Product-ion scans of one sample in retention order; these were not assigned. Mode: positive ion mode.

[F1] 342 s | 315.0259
strong (>30%): 153.0382 206.9886 233.7873 235.0325 237.9589 247.9602 257.9406 264.9754 276.9079 277.9846 289.1714 294.9150 295.9236 312.9271

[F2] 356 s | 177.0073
strong (>30%): 87.9996 98.9736 116.9834 122.0043 128.9870 133.9764 134.9443 136.0179 142.0219 152.9655 158.9700 158.9948 167.0028 174.1310

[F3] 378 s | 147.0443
strong (>30%): 115.9706 124.9758 133.9797 134.9971 142.9857
medium (5-30%): 97.9607 105.9462 106.9638 106.9926 108.9617 125.0162 125.9808 130.9524 143.9815

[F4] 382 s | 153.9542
strong (>30%): 97.9982 106.9906 110.0104 110.0350 113.0258 115.9738 116.9364 132.0035 133.9815 134.9394 138.9557 142.9857 146.9671 146.9901

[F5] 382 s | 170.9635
strong (>30%): 115.9619 116.9324 124.9711 134.9397 165.0096
medium (5-30%): 96.8931 110.9761 129.0367 130.9902 133.9814 139.0159 142.9833 154.9571 163.9669

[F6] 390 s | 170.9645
strong (>30%): 68.9374 106.9662 124.9727 130.9902 133.9768 134.9433 135.9772 143.9948 149.9902 152.9544 161.9485 170.9644
medium (5-30%): 115.9652 148.0249

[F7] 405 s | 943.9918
strong (>30%): 943.9859
medium (5-30%): 215.8339 715.3358 725.8405 749.9247 794.7589 817.3173 819.7408 826.8384 845.7568 846.3121 873.5951 897.6612 921.7524

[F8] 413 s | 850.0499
strong (>30%): 745.7812 807.9982
medium (5-30%): 587.7231 640.8681 670.7471 677.7847 690.1928 692.4619 719.3036 725.1658 808.9978 810.0346 846.9545 850.0446

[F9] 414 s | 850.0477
strong (>30%): 808.0052
medium (5-30%): 175.9858 671.8906 675.9479 676.0513 684.7027 722.0098 738.7438 753.7194 784.8676 796.6490 808.0914 809.0013 850.0507

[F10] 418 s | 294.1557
strong (>30%): 197.8809 276.1460
medium (5-30%): 75.9178 114.0577 164.9228 187.9392 220.9351 241.0146 251.9086 252.9607 257.9695 258.9380 259.8966 279.1481

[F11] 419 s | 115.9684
strong (>30%): 112.9666

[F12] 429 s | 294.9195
strong (>30%): 133.0926 143.0689 178.8994 200.9894 215.9420 216.9408 217.8924 230.1369 234.9493 235.9510 252.9138 270.8927 276.1449 294.9196

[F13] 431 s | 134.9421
strong (>30%): 86.0040 88.9479 97.9569 107.0606 107.9596 115.9669 116.9340 117.0050 123.0079 124.9732 125.0052 134.9398
medium (5-30%): 117.0480 117.9382

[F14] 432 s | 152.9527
strong (>30%): 98.9711 115.0153 116.9302 134.9436 134.9672 136.0166 139.0894 142.9833 152.9527
medium (5-30%): 65.0769 109.0968 110.0296 110.0626 116.9577

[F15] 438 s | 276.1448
strong (>30%): 134.9434 161.9815 180.1330 180.9498 180.9746 198.9268 198.9625 224.0553 228.1185 232.9268 234.9536 236.9479 252.9630 258.9582

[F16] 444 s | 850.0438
strong (>30%): 154.0017 390.9153 543.9599 676.9930 710.8546 807.9990 808.1304 809.0047 850.0394
medium (5-30%): 197.0064 287.8950 735.6344 756.2494 777.1992

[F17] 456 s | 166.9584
strong (>30%): 58.0601 78.0165 110.0503 116.9707 123.0120 125.9908 126.0324 127.9663 134.9368 134.9974 140.0245 144.9519 148.0131 165.0048

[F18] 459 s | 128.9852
strong (>30%): 73.0996 116.9383 118.0095 121.9363
medium (5-30%): 53.9666

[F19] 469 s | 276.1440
strong (>30%): 134.9417 140.9152 162.9430 170.9635 198.9298 198.9611 212.9155 216.9366 227.0297 234.9528 235.9604 255.0048 258.1407 271.9281

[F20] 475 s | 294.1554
strong (>30%): 230.1431 276.1460
medium (5-30%): 48.9540 133.1049 136.9404 139.1317 200.9086 227.0298 234.9505 248.1460 257.9665 258.1440 277.1489 277.2065

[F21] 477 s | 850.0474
strong (>30%): 267.0514 515.9751 609.9847 708.9265 753.5291 781.9188 790.0075 808.0139 808.1178 808.9930 809.4976 850.0408
medium (5-30%): 487.9644 769.3203

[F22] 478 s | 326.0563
strong (>30%): 326.0564
medium (5-30%): 257.1113 262.0343 262.8631 266.0433 267.0709 280.0370 286.0088 289.0434 296.9283 298.9200 304.0540 314.8729 317.0590

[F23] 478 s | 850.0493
strong (>30%): 192.0451 563.9667 688.3869 806.2646 807.9988 810.0407 818.6943 850.0590
medium (5-30%): 363.9402 449.9622 595.4714 656.0234 783.8994 810.6691

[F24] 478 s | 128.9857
strong (>30%): 71.0033 110.9721 112.0093 116.9492 117.0416 117.1385

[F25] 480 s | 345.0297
strong (>30%): 90.9640 171.1006 178.0892 186.9021 230.9171 258.8869 280.1151 281.1700 300.9067 311.0208 323.0263 326.1220 335.9761 345.0299

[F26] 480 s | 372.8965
strong (>30%): 133.0405 224.8955 281.8372 299.9072 301.8940 305.9846 309.0322 342.3958 346.8956 354.8859 354.9322 372.8952
medium (5-30%): 293.3593 371.0681

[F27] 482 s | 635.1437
strong (>30%): 226.0507 294.9106 301.1444 312.2175 506.1231 521.8444 525.3843 547.3452 548.7790 552.3342 563.0641 565.8420 585.5840 589.8067

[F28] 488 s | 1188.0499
strong (>30%): 267.0610 269.0663 737.4634 943.9787 944.9796 1062.4019
medium (5-30%): 266.0123 268.0562 817.2148 833.2717 941.2025 945.0295 946.0125 959.7898

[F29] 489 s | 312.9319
strong (>30%): 114.0449 152.0264 155.0768 250.0029 255.8818 258.8957 276.9099 276.9480 294.9133 299.8954
medium (5-30%): 103.0578 134.9995 208.9372 266.9049

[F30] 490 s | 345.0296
strong (>30%): 99.9091 168.9888 186.8561 260.9117 282.9838 291.0551 298.9958 301.9220 312.9530 319.8927 323.1980 329.0304 330.6510 345.0261

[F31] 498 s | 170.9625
strong (>30%): 88.9554 110.9741 124.9741 125.0986 130.0068 133.9815 134.9380 151.9873 152.9510 154.0387 157.0667 163.9640 164.9935 170.9602

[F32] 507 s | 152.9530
strong (>30%): 87.9978 101.0231 110.0167 116.0005 116.9276 120.9873 128.9826 130.9980 134.9437 140.0054 140.0243 142.9809 143.9765 152.9543

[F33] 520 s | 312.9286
strong (>30%): 61.9317 176.0176 183.9940 218.0089 220.0266 224.0079 258.9011 261.9258 265.0211 272.9357 284.9370 294.9149 295.9280 310.9369

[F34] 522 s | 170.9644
strong (>30%): 110.0063 110.9741 116.9326 121.0136 124.1131 132.0059 133.9688 134.9393 138.0081 140.0196 143.0024 144.9828 152.0020 152.9551

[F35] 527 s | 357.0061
strong (>30%): 192.9722 210.9841 234.0033 238.9784 242.0313 256.9961
medium (5-30%): 156.9804 174.9843 193.0023 194.9742 224.9968 240.9807 257.9375 301.9215

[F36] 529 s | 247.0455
strong (>30%): 101.0650 110.9767 127.0387 140.0195 147.0188 156.0153 156.9792 160.0310 174.9930 177.9883 181.0200 190.0440 209.9530 221.0384

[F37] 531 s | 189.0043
strong (>30%): 101.0241 105.0089 110.9761 115.9684 124.0062 133.9736 138.0051 147.0128 156.0198 156.9813 174.9922
medium (5-30%): 128.9976 138.9745 143.0152

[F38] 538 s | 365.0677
strong (>30%): 133.0076 156.9805 174.9876 201.0290 247.0401 261.0245 265.0503 275.0060 365.0660
medium (5-30%): 162.0018 183.0189 185.0246 293.0020 312.9492

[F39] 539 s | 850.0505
strong (>30%): 564.9210 640.4658 649.3481 657.5164 808.0072 808.9940 850.0397
medium (5-30%): 296.9738 610.3726 619.8908 624.8912 638.8766 672.2984 730.4502

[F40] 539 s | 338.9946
strong (>30%): 158.9564 177.0374 192.9755 210.9823 220.9825 236.1621 237.0521 238.9864 256.9923 258.9991 289.0129 289.9636 295.9912 319.9956

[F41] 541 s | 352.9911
strong (>30%): 142.9477 156.9821 174.9955 203.9093 220.9825 239.9509 252.9671 261.0172 261.3082 267.9684 272.9948 302.9695 302.9972 303.9775

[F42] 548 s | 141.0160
strong (>30%): 101.0351 109.0158 110.9783 113.9664 130.0190 138.9815
medium (5-30%): 116.0734

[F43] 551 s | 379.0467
strong (>30%): 136.9752 156.9834 179.0079 194.9077 259.0304 261.0227 280.9368 297.0423
medium (5-30%): 196.7749 215.0107 245.0104 277.0370 297.0663 321.9549

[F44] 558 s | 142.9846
strong (>30%): 133.9795
medium (5-30%): 88.9479 100.9252 101.0071 102.0143 110.9740 113.0047 114.9641 115.9675 128.9916 129.0232 133.0153 134.0493 140.9482

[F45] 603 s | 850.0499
strong (>30%): 134.9972 255.9805 461.8369 555.0955 638.7405 692.2106 695.6154 790.7224 808.0037 850.0420
medium (5-30%): 507.5763 610.6965 717.7685 809.0560

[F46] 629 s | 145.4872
strong (>30%): 115.9692 124.9732 133.9791 142.9856 143.9837
medium (5-30%): 75.0902 93.1254 99.9687 104.9580 106.9619 125.9742 130.0076 134.0286 134.9395

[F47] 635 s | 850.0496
strong (>30%): 608.4826 676.0311 685.7077 688.1467 706.4136 729.0373 778.2917 807.9892 809.0065 850.0479
medium (5-30%): 636.7221 732.1492 758.6903 842.1469

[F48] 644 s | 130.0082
strong (>30%): 110.0084 111.1270 115.9620 116.9298

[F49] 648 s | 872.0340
strong (>30%): 738.2422 742.0289 753.6494 872.0361
medium (5-30%): 650.7781 654.7001 666.7061 744.3762 758.8387 765.7067 797.6101 829.9757

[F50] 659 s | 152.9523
strong (>30%): 116.9327 134.9409
medium (5-30%): 98.0849 114.0492 116.9749 121.9912 122.9925 125.0075 127.0186 128.0156 133.9826 135.9484 136.9379 136.9821

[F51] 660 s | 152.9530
strong (>30%): 55.0574 106.9950 114.0386 116.9283 124.9919 126.0300 130.9980 133.9785 134.9395 136.9379 142.0172 152.9510
medium (5-30%): 63.9890 116.9533

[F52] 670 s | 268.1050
strong (>30%): 75.9525 113.9621 119.1202 136.0635 193.0023 203.9149 206.8643 218.9445 228.9662 232.9217 234.9107 238.9416 239.9138 268.1050

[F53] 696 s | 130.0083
strong (>30%): 95.4948 106.4914 109.4169 111.0053
medium (5-30%): 110.0063

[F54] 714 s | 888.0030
strong (>30%): 274.9231 667.8348 747.1876 793.6656 843.6526 843.9967 888.0125
medium (5-30%): 98.9196 668.5801 775.7854 825.7061 835.1953 844.1147

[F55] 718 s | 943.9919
strong (>30%): 943.9954
medium (5-30%): 572.9737 679.2189 710.7372 787.7332 793.6993 812.7243 830.1232 843.2253 877.1598 879.5820 887.5791 901.9704 933.0696

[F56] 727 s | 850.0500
strong (>30%): 803.6922 808.0041 850.0528
medium (5-30%): 135.0020 666.2644 675.9743 716.7413 728.6994 733.1668 735.6456 745.2064 745.6135 795.6345 809.0031

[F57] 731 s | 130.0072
strong (>30%): 58.9650 88.4897 97.4962 110.9740 116.9318

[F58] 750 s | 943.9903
strong (>30%): 943.9956
medium (5-30%): 442.4895 491.9474 645.8008 703.7471 732.6227 738.1876 742.6731 780.1956 828.0513 850.6043 873.1547 877.6378 932.1233

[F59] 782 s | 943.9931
strong (>30%): 943.9870
medium (5-30%): 395.4846 636.7765 736.2808 784.6777 820.1330 828.6856 851.7984 852.5878 871.6795 873.7473 920.6412 923.1891 934.7466

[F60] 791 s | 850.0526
strong (>30%): 808.0034 850.0529
medium (5-30%): 656.0126 663.6641 683.6833 692.7286 701.7438 725.2728 756.1945 795.1290 808.0789 808.9626 809.0088 810.0103

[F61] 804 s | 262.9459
strong (>30%): 106.9679 120.0812 127.9906 128.9869 143.9906 195.0711 198.9344 205.1060 214.0465 214.9523 234.9491 244.9361 244.9756 262.9477

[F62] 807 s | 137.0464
strong (>30%): 119.0359 137.0471
medium (5-30%): 106.9680 109.0573 110.0313 116.9307 116.9706 118.9292 124.9774 128.9531 133.9777 134.0147 134.9401 135.0018

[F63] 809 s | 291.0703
strong (>30%): 159.0257 180.0236 264.0442 274.9068
medium (5-30%): 137.1031 160.0274 170.9602 197.9402 221.0415 222.9494 244.8951 259.9245 269.0044 289.1208

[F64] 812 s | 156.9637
strong (>30%): 106.9609 115.0515 115.9693 124.9752 133.9790 142.9821
medium (5-30%): 106.9925 107.9574 116.9705 117.0612 130.0643 133.9986 134.9394 135.9715

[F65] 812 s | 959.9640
strong (>30%): 529.7465 563.2627 767.0762 828.9379 834.6384 959.9590
medium (5-30%): 693.1052 693.9693 732.2562 732.7191 762.8909 780.7783 869.7906 928.9684

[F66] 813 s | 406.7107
strong (>30%): 178.9978 259.1492 269.0924 317.9320 329.8915 330.3757 340.8704 354.8853 358.9082 362.1855 368.8650 386.3717 398.2022 406.7151

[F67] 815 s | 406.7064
strong (>30%): 204.0940 225.1402 240.9192 258.0049 258.1390 278.9938 317.6594 317.9217 318.8655 326.8723 335.8160 338.8802 372.8977 389.1797

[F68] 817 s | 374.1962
strong (>30%): 156.0815 240.0958 303.3436 303.9014 320.8761 324.6580 327.2140 328.2939 350.1143 354.7356 354.8817 355.8816 356.8943 361.4068

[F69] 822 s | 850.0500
strong (>30%): 642.0565 664.8376 692.6919 716.2296 717.6851 729.0154 745.7267 767.9964 787.2314 799.8008 808.0045 809.0226 810.0174 850.0543

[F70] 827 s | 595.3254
strong (>30%): 77.9479 204.0854 212.9371 217.0803 286.1399 295.2014 353.3661 378.1612 430.2075 443.2595 494.5309 499.8692 523.3452 558.3940

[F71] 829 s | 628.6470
strong (>30%): 99.9051 329.1482 410.8278 470.3281 490.2949 493.9252 544.3680 573.7838 578.4706 581.8232 586.4417 597.0541 599.2376 606.4536

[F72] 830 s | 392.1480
strong (>30%): 244.2080 246.0796 263.1063 279.1465 290.0312 318.1166 320.8782 334.8764 346.9587 354.8870 392.1430
medium (5-30%): 144.0100 262.2251 332.8962

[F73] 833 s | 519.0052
strong (>30%): 214.9265 229.1138 400.3282 421.9289 433.1490 457.8033 463.8562 480.4886 489.5995 498.5026 499.5091 507.4958 508.5132 510.8790

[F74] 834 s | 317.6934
strong (>30%): 317.6930
medium (5-30%): 116.0690 120.0835 133.0474 184.0639 209.0838 234.8985 241.9633 272.0033 278.1685 292.9507 305.8906 310.0992 310.1692

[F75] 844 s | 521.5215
strong (>30%): 217.0900 356.2420 415.4872 418.8500 422.2386 431.4986 448.5367 491.8539 498.5023 499.0025 507.5051 513.5602 519.2130 521.5288

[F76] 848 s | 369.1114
strong (>30%): 190.0219 244.0491 257.0151 322.9398 331.0226 332.8703 369.1129
medium (5-30%): 125.0851 186.0221 252.0361 280.1037 313.9308 345.9884 351.1077

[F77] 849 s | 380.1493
strong (>30%): 89.0453 131.0593 166.0852 177.0688 211.0549 234.0803 251.1086 279.1859 287.1763 298.0365 303.0314 305.1248 312.0101 370.1145

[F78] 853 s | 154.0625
strong (>30%): 110.0980 116.9296 124.0465 124.0642 128.9823 133.0690 133.9870 134.9425 135.0317 137.0239 142.9856 143.0353
medium (5-30%): 122.1250 136.9378

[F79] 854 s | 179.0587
strong (>30%): 115.0195 124.0599 126.0674 133.0696 134.0704 135.0604 141.0236 142.0740 143.0300 144.0385 144.0737 147.0311 162.0507 165.0384

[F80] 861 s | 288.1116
strong (>30%): 142.0693 158.9964 184.0273 189.0428 202.0372 202.0621 204.0682 204.9896 205.0693 207.0612 217.0216 239.0276 252.9480 267.2039

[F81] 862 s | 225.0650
strong (>30%): 122.0559 133.0698 176.1076
medium (5-30%): 115.8678 120.9545 124.0555 155.0480 166.9591 172.0252 184.0355 184.0801 184.9685 186.9265 207.0601

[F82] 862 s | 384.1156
strong (>30%): 136.0646 162.0979 186.9374 192.0523 252.0698 253.0792 268.9911 278.8972 311.8454 348.9355 384.1152
medium (5-30%): 236.9019 321.1453 324.9515

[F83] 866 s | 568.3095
strong (>30%): 127.0747 213.1548 326.9981 380.3220 392.9702 415.2489 417.1962 455.0463 527.7944 529.8521 537.4405 566.7513 566.7845 568.3179

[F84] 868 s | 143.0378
strong (>30%): 84.0185 99.9349 100.0741 102.0154 103.0095 107.9988 113.9850 115.9679 121.0246 121.9705 124.9758 130.9958 133.0699 133.9826

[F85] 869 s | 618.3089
strong (>30%): 173.1563 175.0954 186.1200 388.8852 475.9247 556.2344 618.3033
medium (5-30%): 184.1044 198.1243 199.0715 387.1891 447.8764 486.8708 587.8339

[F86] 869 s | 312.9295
strong (>30%): 294.9192 312.9253
medium (5-30%): 140.0643 150.0787 158.9363 189.0476 245.8856 269.9249 276.9084 282.8964 292.0190 295.9211 296.9136 299.9003

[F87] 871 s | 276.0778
strong (>30%): 128.0043 148.0297 152.9520 174.0064 184.0342 198.9307 198.9630 216.9412 221.9203 232.9169 234.9477 246.0664 257.9683 264.9690

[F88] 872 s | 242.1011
strong (>30%): 242.0984
medium (5-30%): 111.9607 125.1008 138.9674 198.9564 209.0464 212.9456 217.1592 217.9335 218.9886 221.9262 224.1118 230.9298 234.0185

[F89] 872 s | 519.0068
strong (>30%): 373.7463 438.8545 461.0037 467.4042 480.4989 489.5067 498.4980 507.4980 508.4973
medium (5-30%): 355.1697 430.8631 457.8540 466.8155 498.9836

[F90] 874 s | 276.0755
strong (>30%): 172.9288 175.9357 180.9474 181.9443 194.9122 197.0147 198.9220 212.0993 216.9409 234.9552 235.9114 236.9533 252.9670 267.0771

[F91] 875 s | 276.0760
strong (>30%): 93.0832 118.9943 134.9404 198.9276 203.9092 207.0560 216.9352 218.9475 232.9339 234.9549 242.9200 244.9044 253.9642 257.9631

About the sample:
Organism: Mus musculus
Instrument: maXis
Material: serum
Data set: Autism MIA mouse model 20140808
